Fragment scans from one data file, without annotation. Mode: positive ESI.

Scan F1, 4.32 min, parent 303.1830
(134.099,999)
(114.093,165)
(135.102,118)
(142.088,31)

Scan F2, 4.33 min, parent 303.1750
(134.098,999)
(119.074,137)
(135.101,135)
(114.093,133)

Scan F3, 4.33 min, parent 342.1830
(134.098,999)
(119.074,239)
(114.092,204)
(135.102,120)
(114.098,86)
(148.020,35)
(174.075,31)

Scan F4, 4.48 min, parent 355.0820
(299.093,999)
(285.077,728)
(266.059,656)
(255.067,416)
(284.069,331)
(238.064,304)
(300.097,220)
(267.064,164)
(283.062,139)
(286.080,124)
(311.056,117)
(327.088,112)
(355.084,86)
(224.047,84)
(294.055,82)
(295.062,76)
(297.041,74)
(256.070,70)

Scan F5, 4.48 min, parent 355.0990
(238.062,999)
(255.065,684)
(266.058,646)
(224.047,354)
(210.067,332)
(209.060,306)
(237.055,256)
(239.067,238)
(213.055,235)
(267.062,194)
(283.061,188)
(285.075,158)
(196.052,151)
(241.049,144)
(256.069,130)
(311.055,117)
(225.053,112)
(284.067,105)

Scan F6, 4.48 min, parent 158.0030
(106.993,999)
(125.001,248)
(120.024,210)
(133.098,101)
(142.078,98)
(132.078,97)
(117.055,95)
(102.018,92)
(133.065,68)
(138.035,65)
(102.010,63)
(120.090,63)
(120.080,60)
(132.083,58)
(119.089,57)
(103.054,54)
(129.070,54)
(130.011,54)

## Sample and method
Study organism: Fungus from Brazilian amazon
Mass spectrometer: Xevo G2-S QTof
Sample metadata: setting: Brazilian Amazon; method: Xevo G2-S QTof
Title: Metabolomic of Fungus from Brazilian amazon
